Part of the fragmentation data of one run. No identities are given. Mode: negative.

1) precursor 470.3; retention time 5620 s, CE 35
mass | Abund
:--- | :---
426.4 | 100
451.4 | 56
434.2 | 34
452.2 | 29
453.1 | 14
425.4 | 12
424.3 | 12
456.2 | 7
455.4 | 6
383.3 | 6

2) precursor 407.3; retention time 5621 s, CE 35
mass | Abund
:--- | :---
389.4 | 100
343.3 | 9

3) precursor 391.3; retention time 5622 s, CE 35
mass | Abund
:--- | :---
345.2 | 100
373.3 | 41
327.4 | 16
372.7 | 13
337.1 | 11
375.5 | 6

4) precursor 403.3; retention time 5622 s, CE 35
mass | Abund
:--- | :---
387.5 | 100
385.6 | 87
384.9 | 45
339.5 | 36
335.0 | 16
371.1 | 15
317.0 | 12
360.6 | 11
359.3 | 10
319.2 | 10

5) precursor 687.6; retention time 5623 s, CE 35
mass | Abund
:--- | :---
642.6 | 100
581.1 | 26
319.4 | 9
673.2 | 7
671.2 | 7
672.2 | 7
631.5 | 6
670.3 | 4
434.0 | 4

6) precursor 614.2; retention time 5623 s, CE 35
mass | Abund
:--- | :---
595.7 | 100
596.3 | 39
575.4 | 32
576.1 | 31
614.2 | 31
589.1 | 30
597.6 | 30
578.1 | 26
600.4 | 22
479.6 | 20

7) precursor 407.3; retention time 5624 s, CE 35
mass | Abund
:--- | :---
389.4 | 100
343.4 | 10

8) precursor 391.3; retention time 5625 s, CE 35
mass | Abund
:--- | :---
345.2 | 100
373.4 | 42
327.4 | 17
372.6 | 11
337.4 | 8
374.4 | 6

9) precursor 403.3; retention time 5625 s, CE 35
mass | Abund
:--- | :---
385.3 | 100
387.4 | 41
339.4 | 23
357.2 | 13
403.2 | 12
366.7 | 11
329.4 | 9
384.1 | 9
359.7 | 7
367.4 | 5

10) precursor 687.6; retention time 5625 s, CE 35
mass | Abund
:--- | :---
642.8 | 100
642.2 | 21
581.1 | 20
644.5 | 11
670.3 | 8
671.0 | 8
653.4 | 7
673.3 | 5
672.4 | 4

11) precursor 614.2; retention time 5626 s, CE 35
mass | Abund
:--- | :---
569.6 | 100
570.4 | 84
578.5 | 83
597.0 | 65
455.4 | 49
596.3 | 43
586.7 | 34
554.8 | 32
576.2 | 32
581.2 | 29

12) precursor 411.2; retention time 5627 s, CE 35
mass | Abund
:--- | :---
339.4 | 100
357.4 | 28
353.3 | 28
395.1 | 26
392.3 | 25
393.2 | 22
367.4 | 11
341.3 | 10
281.4 | 9
390.4 | 7

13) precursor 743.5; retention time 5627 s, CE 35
mass | Abund
:--- | :---
681.0 | 100
509.5 | 75
508.6 | 35
507.3 | 31
277.3 | 23
489.6 | 23
710.1 | 19
708.5 | 17
255.4 | 12
727.8 | 11

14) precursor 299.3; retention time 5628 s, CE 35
mass | Abund
:--- | :---
281.3 | 100
253.3 | 33
261.9 | 32
263.1 | 31
263.9 | 28
283.0 | 19
255.3 | 15
268.7 | 15
227.1 | 9
225.3 | 6

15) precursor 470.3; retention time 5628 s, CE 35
mass | Abund
:--- | :---
426.3 | 100
451.3 | 60
452.3 | 48
434.3 | 11
453.4 | 8
405.6 | 6
424.0 | 6

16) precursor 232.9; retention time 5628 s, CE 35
mass | Abund
:--- | :---
215.0 | 100

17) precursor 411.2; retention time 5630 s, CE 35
mass | Abund
:--- | :---
339.2 | 100
392.4 | 30
393.3 | 26
281.2 | 23
353.1 | 20
394.8 | 18
357.4 | 13
367.5 | 10
351.2 | 10
366.8 | 9

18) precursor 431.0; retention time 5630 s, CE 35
mass | Abund
:--- | :---
413.1 | 100
281.1 | 42
169.1 | 39
412.3 | 38
340.1 | 30
339.4 | 28
341.2 | 21
384.7 | 17
279.3 | 15
386.9 | 15

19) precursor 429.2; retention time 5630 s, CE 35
mass | Abund
:--- | :---
339.3 | 100
341.3 | 99
411.3 | 90
343.2 | 39
413.3 | 38
383.0 | 30
323.3 | 20
409.0 | 19
385.1 | 19
385.9 | 16

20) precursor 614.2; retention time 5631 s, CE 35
mass | Abund
:--- | :---
567.9 | 100
595.4 | 99
613.8 | 67
577.5 | 60
548.6 | 46
596.0 | 35
596.8 | 20
523.5 | 19
605.0 | 19
447.5 | 18

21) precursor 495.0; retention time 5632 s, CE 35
mass | Abund
:--- | :---
431.1 | 100
476.6 | 10
477.3 | 7
458.3 | 4

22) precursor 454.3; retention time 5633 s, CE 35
mass | Abund
:--- | :---
408.4 | 100
407.3 | 16
436.2 | 7

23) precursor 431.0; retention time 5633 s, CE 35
mass | Abund
:--- | :---
413.2 | 100
281.0 | 86
168.9 | 64
412.3 | 41
357.3 | 21
395.5 | 19
339.6 | 18
394.2 | 11
385.5 | 11
411.1 | 11

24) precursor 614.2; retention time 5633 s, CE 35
mass | Abund
:--- | :---
595.2 | 100
569.4 | 43
596.1 | 36
597.4 | 33
565.4 | 33
578.5 | 29
581.5 | 24
444.5 | 23
509.0 | 21
546.1 | 20

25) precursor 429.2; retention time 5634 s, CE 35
mass | Abund
:--- | :---
339.3 | 100
341.3 | 84
411.3 | 70
357.5 | 33
385.6 | 31
413.3 | 30
410.5 | 30
383.5 | 22
325.5 | 18
355.6 | 15

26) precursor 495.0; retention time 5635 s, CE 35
mass | Abund
:--- | :---
431.1 | 100
477.6 | 7
476.7 | 6

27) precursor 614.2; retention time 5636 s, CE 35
mass | Abund
:--- | :---
555.2 | 100
596.4 | 99
578.3 | 60
595.4 | 58
567.8 | 47
577.4 | 44
597.2 | 33
331.0 | 32
341.2 | 30
569.7 | 26

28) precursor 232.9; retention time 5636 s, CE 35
mass | Abund
:--- | :---
215.0 | 100

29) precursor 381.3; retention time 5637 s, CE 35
mass | Abund
:--- | :---
363.1 | 100
337.6 | 42
335.0 | 27
336.8 | 25
364.0 | 22
345.1 | 19
313.4 | 16
345.8 | 15
269.3 | 12
321.2 | 12

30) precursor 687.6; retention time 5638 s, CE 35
mass | Abund
:--- | :---
641.7 | 100
433.0 | 5

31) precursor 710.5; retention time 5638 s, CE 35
mass | Abund
:--- | :---
279.2 | 100
280.2 | 22
710.8 | 14
447.3 | 14
701.1 | 14
692.4 | 12
388.5 | 5
655.6 | 5
687.5 | 4

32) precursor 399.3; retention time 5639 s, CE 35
mass | Abund
:--- | :---
382.0 | 100
381.2 | 34
343.3 | 14
345.3 | 14
363.9 | 13
355.3 | 9
353.5 | 7
319.0 | 6
337.4 | 5
341.5 | 4

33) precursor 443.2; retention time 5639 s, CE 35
mass | Abund
:--- | :---
381.1 | 100
427.0 | 36
271.2 | 24
409.4 | 11
388.4 | 10
353.3 | 7
390.3 | 6
349.1 | 5
389.4 | 5
399.2 | 4

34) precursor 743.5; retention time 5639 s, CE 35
mass | Abund
:--- | :---
681.1 | 100
508.8 | 31
728.4 | 25
278.4 | 24
507.8 | 20
277.6 | 17
699.0 | 14
655.4 | 14
413.5 | 12
736.8 | 10

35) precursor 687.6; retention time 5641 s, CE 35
mass | Abund
:--- | :---
641.8 | 100
669.3 | 9
641.2 | 6
434.1 | 4
671.6 | 4

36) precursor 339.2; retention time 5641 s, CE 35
mass | Abund
:--- | :---
321.2 | 100
271.3 | 25
183.0 | 24
285.2 | 19
323.3 | 13
295.2 | 12
322.3 | 10
275.2 | 8
184.0 | 5
170.1 | 5

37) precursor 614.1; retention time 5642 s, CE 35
mass | Abund
:--- | :---
595.6 | 100
568.2 | 23
596.7 | 21
567.4 | 19
554.2 | 18
476.6 | 17
570.0 | 13
546.9 | 12
587.3 | 11
578.6 | 11

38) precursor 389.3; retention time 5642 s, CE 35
mass | Abund
:--- | :---
371.3 | 100
372.3 | 17
373.4 | 12

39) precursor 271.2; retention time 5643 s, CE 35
mass | Abund
:--- | :---
253.2 | 100
225.1 | 99
227.2 | 26
251.2 | 24
241.1 | 12
235.3 | 7
254.9 | 6
228.1 | 5
226.3 | 4

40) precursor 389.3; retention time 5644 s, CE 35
mass | Abund
:--- | :---
371.3 | 100
372.4 | 17
373.4 | 10

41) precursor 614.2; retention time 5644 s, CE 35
mass | Abund
:--- | :---
345.1 | 100
537.6 | 99
568.8 | 59
595.5 | 58
596.7 | 58
549.2 | 46
499.4 | 44
582.4 | 44
433.7 | 40
511.3 | 39

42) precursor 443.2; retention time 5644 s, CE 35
mass | Abund
:--- | :---
381.1 | 100
271.3 | 32
427.2 | 17
388.3 | 14
327.3 | 11
372.8 | 10
348.8 | 9
398.6 | 8
335.4 | 7
409.3 | 5

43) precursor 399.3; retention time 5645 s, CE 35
mass | Abund
:--- | :---
381.8 | 100
363.8 | 16
343.4 | 11
339.4 | 6
325.5 | 5
345.2 | 5
297.5 | 4

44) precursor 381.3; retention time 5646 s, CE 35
mass | Abund
:--- | :---
363.3 | 100
313.4 | 18
337.6 | 17
271.5 | 12
334.8 | 11
361.9 | 10
267.2 | 9
325.5 | 9
181.2 | 9
364.2 | 8

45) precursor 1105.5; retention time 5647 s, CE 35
mass | Abund
:--- | :---
1086.1 | 100
1087.4 | 28
953.2 | 23
1088.1 | 23
893.8 | 23
980.9 | 21
795.6 | 18
774.7 | 13
1043.9 | 8
880.9 | 5

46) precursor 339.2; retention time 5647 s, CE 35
mass | Abund
:--- | :---
321.5 | 100
271.4 | 29
183.0 | 19
285.1 | 18
323.4 | 12
320.9 | 10
296.4 | 8
295.3 | 8
275.3 | 6
277.0 | 5

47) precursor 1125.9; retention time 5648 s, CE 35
mass | Abund
:--- | :---
1090.0 | 100
1125.6 | 53
1012.0 | 50
1075.0 | 32
1102.9 | 29
1087.9 | 27
1098.3 | 23
1077.1 | 11

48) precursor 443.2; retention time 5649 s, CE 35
mass | Abund
:--- | :---
387.4 | 100
425.1 | 71
370.7 | 19
353.4 | 19
407.5 | 19
399.5 | 18
434.3 | 18
389.7 | 17
293.0 | 16
426.1 | 9

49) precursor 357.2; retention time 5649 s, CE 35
mass | Abund
:--- | :---
339.3 | 100
341.3 | 18
285.2 | 6
215.2 | 5

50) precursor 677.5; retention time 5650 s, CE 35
mass | Abund
:--- | :---
660.2 | 100
634.4 | 76
659.2 | 53
613.1 | 48
424.1 | 45
631.7 | 38
605.4 | 32
630.8 | 30
633.2 | 30
553.6 | 28

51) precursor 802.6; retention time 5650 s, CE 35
mass | Abund
:--- | :---
742.5 | 100
784.8 | 12
756.8 | 7
479.1 | 7
603.4 | 5
714.9 | 4
741.3 | 4

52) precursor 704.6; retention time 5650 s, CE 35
mass | Abund
:--- | :---
704.5 | 100
685.9 | 81
686.9 | 75
658.2 | 26
688.8 | 23
608.9 | 14
452.9 | 14
650.5 | 13
668.6 | 11
663.4 | 10

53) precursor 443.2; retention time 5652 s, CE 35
mass | Abund
:--- | :---
387.4 | 100
389.1 | 42
425.3 | 38
396.9 | 37
424.3 | 27
399.2 | 22
353.3 | 20
309.6 | 16
407.3 | 16
379.3 | 16

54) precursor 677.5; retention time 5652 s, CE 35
mass | Abund
:--- | :---
631.3 | 100
677.5 | 60
660.7 | 58
668.7 | 41
659.1 | 35
415.0 | 32
613.3 | 22
349.4 | 20
593.3 | 20
609.4 | 15

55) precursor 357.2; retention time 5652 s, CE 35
mass | Abund
:--- | :---
339.4 | 100
341.3 | 17
338.6 | 10
315.2 | 9
257.0 | 9
323.3 | 7
297.2 | 6
285.1 | 5
271.3 | 5
187.1 | 4

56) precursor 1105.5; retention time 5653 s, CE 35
mass | Abund
:--- | :---
1086.2 | 100
1097.2 | 17
1065.8 | 11
930.5 | 10
1021.1 | 9
932.0 | 9
894.1 | 8
828.5 | 8
1087.9 | 8
994.2 | 7

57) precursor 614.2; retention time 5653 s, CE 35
mass | Abund
:--- | :---
614.0 | 100
596.1 | 78
595.0 | 41
517.8 | 39
579.5 | 34
540.2 | 27
556.4 | 24
349.6 | 21
570.3 | 21
379.5 | 20

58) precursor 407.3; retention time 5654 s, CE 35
mass | Abund
:--- | :---
389.3 | 100
343.4 | 8

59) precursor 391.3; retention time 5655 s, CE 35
mass | Abund
:--- | :---
345.3 | 100
373.2 | 77
327.3 | 22
337.4 | 10
375.5 | 8
374.4 | 6

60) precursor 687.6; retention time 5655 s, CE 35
mass | Abund
:--- | :---
642.8 | 100
581.1 | 58
642.1 | 46
671.1 | 26
670.2 | 22
652.7 | 15
627.4 | 8
620.5 | 7
679.1 | 6
411.1 | 6

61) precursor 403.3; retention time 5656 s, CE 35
mass | Abund
:--- | :---
385.3 | 100
387.3 | 61
339.3 | 40
357.2 | 24
386.2 | 19
359.4 | 14
367.2 | 7
358.8 | 7
229.4 | 6
345.2 | 5

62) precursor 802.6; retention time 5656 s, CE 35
mass | Abund
:--- | :---
742.5 | 100
756.6 | 12
802.5 | 9
744.7 | 8
784.2 | 7
766.7 | 6
716.6 | 5
347.0 | 5
695.3 | 4

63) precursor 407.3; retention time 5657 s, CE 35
mass | Abund
:--- | :---
389.4 | 100
343.4 | 8

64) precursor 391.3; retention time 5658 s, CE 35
mass | Abund
:--- | :---
345.2 | 100
373.5 | 42
327.5 | 25
374.3 | 9
337.3 | 9
375.4 | 5
372.9 | 4

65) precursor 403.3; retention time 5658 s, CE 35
mass | Abund
:--- | :---
385.3 | 100
387.6 | 53
339.5 | 28
359.3 | 12
357.1 | 8
341.2 | 8
367.1 | 8
375.1 | 5
329.4 | 5
360.5 | 5

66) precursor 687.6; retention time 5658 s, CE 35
mass | Abund
:--- | :---
642.9 | 100
642.1 | 30
581.2 | 29
670.0 | 10
673.8 | 5
318.5 | 4
624.4 | 4
652.6 | 4

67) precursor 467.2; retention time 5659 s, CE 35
mass | Abund
:--- | :---
449.3 | 100
450.4 | 33

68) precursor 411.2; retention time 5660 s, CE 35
mass | Abund
:--- | :---
339.3 | 100
393.3 | 65
357.3 | 47
392.5 | 40
365.2 | 36
349.4 | 28
367.4 | 26
390.5 | 22
375.1 | 16
366.8 | 13

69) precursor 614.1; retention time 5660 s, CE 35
mass | Abund
:--- | :---
596.2 | 100
596.9 | 77
567.6 | 30
405.7 | 23
560.4 | 18
502.5 | 14
510.0 | 14
362.7 | 13
296.2 | 11
381.0 | 11

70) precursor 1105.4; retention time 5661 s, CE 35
mass | Abund
:--- | :---
1086.1 | 100
1060.9 | 23
1087.2 | 22
1000.6 | 12
981.2 | 10
1041.1 | 8
808.4 | 8
744.1 | 7
1096.9 | 6
748.4 | 6

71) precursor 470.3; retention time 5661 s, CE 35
mass | Abund
:--- | :---
426.3 | 100
451.3 | 47
452.3 | 44
434.2 | 13
453.6 | 9
424.0 | 7

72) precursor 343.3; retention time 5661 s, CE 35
mass | Abund
:--- | :---
325.3 | 100
327.3 | 11
311.4 | 7
299.4 | 6

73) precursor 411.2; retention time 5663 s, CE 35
mass | Abund
:--- | :---
339.4 | 100
395.1 | 23
357.3 | 20
393.1 | 17
392.4 | 13
410.9 | 12
393.8 | 9
367.4 | 9
281.3 | 7
390.3 | 7

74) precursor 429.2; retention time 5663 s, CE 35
mass | Abund
:--- | :---
341.2 | 100
411.2 | 77
382.8 | 46
339.3 | 40
343.2 | 37
325.5 | 30
410.6 | 21
385.4 | 15
160.9 | 14
357.4 | 14

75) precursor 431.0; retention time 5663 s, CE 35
mass | Abund
:--- | :---
412.8 | 100
281.2 | 47
413.5 | 44
340.3 | 39
387.3 | 26
169.0 | 25
342.5 | 24
339.3 | 22
341.3 | 19
389.8 | 16

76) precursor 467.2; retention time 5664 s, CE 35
mass | Abund
:--- | :---
449.3 | 100
450.4 | 32
421.2 | 4
451.4 | 4

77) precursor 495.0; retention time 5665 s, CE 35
mass | Abund
:--- | :---
431.1 | 100
477.3 | 10
458.4 | 4

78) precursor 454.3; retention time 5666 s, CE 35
mass | Abund
:--- | :---
408.4 | 100
407.5 | 16
436.2 | 7

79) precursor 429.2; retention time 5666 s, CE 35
mass | Abund
:--- | :---
339.4 | 100
341.3 | 72
411.1 | 59
385.2 | 31
414.5 | 29
325.4 | 23
393.5 | 23
343.1 | 21
327.4 | 20
263.2 | 18

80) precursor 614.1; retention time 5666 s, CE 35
mass | Abund
:--- | :---
614.1 | 100
595.6 | 85
596.3 | 60
597.3 | 42
599.0 | 40
546.2 | 36
542.6 | 27
480.6 | 21
349.3 | 20
567.9 | 19

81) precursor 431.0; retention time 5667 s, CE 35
mass | Abund
:--- | :---
413.1 | 100
412.4 | 59
169.0 | 46
281.0 | 35
387.4 | 23
413.8 | 18
415.5 | 17
341.4 | 16
342.3 | 14
339.5 | 13

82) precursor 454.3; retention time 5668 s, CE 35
mass | Abund
:--- | :---
408.4 | 100
407.3 | 19
435.9 | 6

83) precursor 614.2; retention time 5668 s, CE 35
mass | Abund
:--- | :---
596.6 | 100
595.7 | 99
594.0 | 53
569.7 | 45
570.5 | 28
597.4 | 28
557.6 | 26
513.5 | 24
567.8 | 20
565.4 | 17

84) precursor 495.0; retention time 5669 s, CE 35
mass | Abund
:--- | :---
431.2 | 100
458.4 | 10
476.9 | 9
477.6 | 8
456.1 | 7

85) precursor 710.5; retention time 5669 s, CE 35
mass | Abund
:--- | :---
279.3 | 100
280.3 | 30
447.4 | 13
692.0 | 13
642.3 | 10
387.5 | 8
562.9 | 7
664.2 | 6
703.9 | 5

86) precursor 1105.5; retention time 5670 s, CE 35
mass | Abund
:--- | :---
1085.9 | 100
1105.2 | 34
1084.7 | 17
876.0 | 16
1021.1 | 13
1087.5 | 11
744.0 | 11
1065.7 | 10
1063.7 | 10
1058.6 | 9

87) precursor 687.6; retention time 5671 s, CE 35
mass | Abund
:--- | :---
641.7 | 100
668.8 | 8
688.0 | 4

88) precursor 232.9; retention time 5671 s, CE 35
mass | Abund
:--- | :---
214.9 | 100

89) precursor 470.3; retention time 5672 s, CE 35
mass | Abund
:--- | :---
426.3 | 100
451.4 | 29
434.2 | 18
452.4 | 16
453.2 | 7
416.2 | 6
455.1 | 6
424.0 | 5
217.9 | 4

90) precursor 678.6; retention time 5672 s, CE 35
mass | Abund
:--- | :---
660.3 | 100
678.8 | 82
661.0 | 51
632.3 | 50
597.0 | 44
641.7 | 40
593.1 | 34
616.4 | 28
643.0 | 19
614.0 | 19

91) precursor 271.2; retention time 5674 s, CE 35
mass | Abund
:--- | :---
225.1 | 100
253.1 | 43
227.0 | 26
227.9 | 7
235.3 | 6
213.1 | 4

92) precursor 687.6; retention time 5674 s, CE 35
mass | Abund
:--- | :---
641.7 | 100
641.1 | 15
669.3 | 9
670.2 | 7
687.8 | 5

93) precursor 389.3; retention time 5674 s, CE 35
mass | Abund
:--- | :---
371.3 | 100
373.4 | 14
372.3 | 13

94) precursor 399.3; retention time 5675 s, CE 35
mass | Abund
:--- | :---
382.0 | 100
363.9 | 38
381.0 | 34
362.8 | 11
343.3 | 10
345.1 | 7
355.1 | 5
353.3 | 5
371.0 | 4
327.5 | 4

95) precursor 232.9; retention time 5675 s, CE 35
mass | Abund
:--- | :---
214.9 | 100
233.2 | 4

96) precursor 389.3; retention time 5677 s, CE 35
mass | Abund
:--- | :---
371.4 | 100
373.4 | 14
372.4 | 11

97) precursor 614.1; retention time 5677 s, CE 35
mass | Abund
:--- | :---
597.0 | 100
568.0 | 76
546.2 | 69
595.4 | 67
581.4 | 45
547.1 | 39
570.5 | 28
347.1 | 20
594.3 | 19
342.2 | 19

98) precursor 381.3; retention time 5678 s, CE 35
mass | Abund
:--- | :---
363.2 | 100
364.0 | 46
337.2 | 43
328.9 | 21
319.3 | 21
335.8 | 16
335.1 | 13
225.3 | 11
299.3 | 10
251.6 | 10

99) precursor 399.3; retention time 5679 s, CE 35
mass | Abund
:--- | :---
382.0 | 100
381.3 | 64
363.6 | 22
364.2 | 14
325.2 | 9
345.3 | 8
341.3 | 7
327.3 | 6
342.8 | 6
355.3 | 5

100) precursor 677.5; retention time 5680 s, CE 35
mass | Abund
:--- | :---
632.2 | 100
640.5 | 71
634.4 | 65
661.1 | 44
660.4 | 44
558.3 | 33
624.4 | 32
398.2 | 18
612.5 | 16
305.0 | 16

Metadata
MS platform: LTQ-FT (Thermo Fisher Scientific)
Run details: blank or medium control
Study: LC-MS analysis of parsley
Repository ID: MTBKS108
